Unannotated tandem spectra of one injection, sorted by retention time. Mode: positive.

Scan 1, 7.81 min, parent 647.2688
# Mass;I
199.0896;7
205.1007;12
233.0793;10
255.1097;13
257.1629;9
298.1311;8
299.1358;100
300.1422;23
301.1142;12
301.1437;15
315.1418;8
327.1310;8
329.1783;13
337.2407;9
353.1517;9
441.1644;17
442.1398;15
443.1769;9
444.1864;8
450.2414;8
470.2855;38
647.2637;16

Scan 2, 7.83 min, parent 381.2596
# Mass;I
211.0855;14
212.1309;10
213.0998;14
224.1063;9
225.1018;20
226.1115;18
227.1175;21
239.1188;10
240.1265;17
241.1306;12
254.1238;16
269.1252;11
271.1034;17
272.1411;11
285.1241;37
286.1290;22
287.1360;18
293.1367;9
299.1395;100
300.1440;44
301.1493;12
381.2611;12

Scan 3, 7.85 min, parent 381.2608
# Mass;I
149.1315;12
212.0986;23
212.1282;14
213.0984;20
224.1098;16
225.1024;26
226.1072;14
227.1172;54
238.1259;13
239.1175;17
241.1314;22
253.1307;13
257.1226;13
261.1299;15
269.1225;20
271.1399;34
285.1213;39
286.1312;35
293.1190;13
299.1374;100
300.1441;69
301.1500;15

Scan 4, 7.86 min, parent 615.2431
# Mass;I
133.0885;14
165.0890;9
173.0916;10
198.1160;9
249.1174;9
251.0506;9
253.1937;16
255.1114;12
271.1032;11
271.1406;9
285.1112;11
287.1499;14
288.1006;10
288.9244;9
299.1370;100
299.1888;14
300.1429;18
317.1143;16
318.0632;9
318.1731;10
435.1644;10
443.2250;10

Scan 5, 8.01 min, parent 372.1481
# Mass;I
95.0886;6
96.0882;3
105.0730;3
117.0726;3
131.1055;3
135.1142;5
144.1025;5
159.1147;3
211.2038;11
212.2096;3
213.1496;3
235.2419;3
253.1305;3
259.1218;4
268.2632;100
269.2661;28
270.2603;3
280.9690;3
285.9958;3
300.0269;3
311.2302;4
370.3042;4

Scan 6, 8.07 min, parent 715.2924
# Mass;I
143.0863;4
165.0818;5
236.1111;8
241.1298;10
253.1330;60
254.1382;25
259.2227;5
270.2378;6
287.1386;8
299.1387;100
300.1418;12
301.1350;5
307.2066;5
356.2061;4
421.9308;6
431.1828;8
437.1938;6
475.1635;11
476.1862;6
539.2569;15
541.7220;5
671.3281;5

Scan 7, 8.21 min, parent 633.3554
# Mass;I
89.8771;6
105.0689;6
107.0875;6
132.9807;6
135.1205;7
137.0968;7
145.1057;6
163.1466;7
165.0902;100
166.0916;14
183.0650;14
198.1159;6
205.1216;13
207.1015;7
243.1472;7
274.1165;7
318.2013;6
326.6640;6
431.2407;8
455.3141;13
501.3199;9
633.3585;58

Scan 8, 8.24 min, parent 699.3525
# Mass;I
107.0855;14
145.1051;9
161.0713;8
165.0911;13
194.0937;9
201.1260;9
245.0429;8
260.2486;8
288.1612;9
301.1104;8
347.1963;9
360.2561;9
397.1938;8
416.1286;9
470.2399;11
490.3125;10
505.2647;8
508.2645;10
537.3048;13
637.4254;8
697.3575;17
699.3531;100

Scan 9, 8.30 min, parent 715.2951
# Mass;I
122.0715;8
157.1000;8
236.1062;10
238.1088;9
241.1315;15
242.1357;10
253.1313;91
254.1379;14
259.1172;14
272.0676;9
272.1506;8
299.1389;100
299.1888;8
300.1409;23
335.2156;9
402.6556;8
431.1741;17
451.1145;8
475.1681;11
476.1680;13
539.2693;24
540.2617;9

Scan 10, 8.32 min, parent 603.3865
# Mass;I
110.0638;12
119.0986;13
141.0189;15
147.1138;15
151.0774;21
165.0896;100
213.1654;13
221.0836;13
236.1176;12
238.1010;12
263.0968;11
288.6912;11
331.3366;12
354.3275;12
357.2423;11
389.2827;15
393.1515;12
408.1105;12
427.3500;13
429.3330;15
456.9936;13
581.2467;13

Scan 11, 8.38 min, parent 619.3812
# Mass;I
165.0894;71
166.0894;8
199.0216;11
205.1240;6
217.0290;6
287.9404;10
289.9366;11
290.9323;7
292.9200;9
331.9577;11
351.9586;14
353.9503;7
393.9719;16
413.9771;7
415.9725;12
443.3503;14
455.9850;7
475.9925;19
477.9877;27
540.0034;100
558.0175;17
619.3856;9

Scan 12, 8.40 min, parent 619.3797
# Mass;I
165.0907;100
166.0966;15
205.1185;11
269.9356;7
290.9275;9
331.9489;10
341.1213;8
351.9544;8
353.9600;11
391.9736;10
393.9719;32
413.9799;15
415.9721;11
443.3510;12
445.3643;8
455.9855;11
457.9825;12
475.9925;20
477.9872;40
540.0041;80
558.0150;19
619.3864;8

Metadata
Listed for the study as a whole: Homo sapiens, Rattus norvegicus
MS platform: maXis
Preparation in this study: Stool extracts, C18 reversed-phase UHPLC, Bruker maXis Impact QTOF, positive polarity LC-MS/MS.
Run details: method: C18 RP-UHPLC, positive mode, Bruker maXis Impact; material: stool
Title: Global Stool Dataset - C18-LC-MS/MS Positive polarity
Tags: Stool
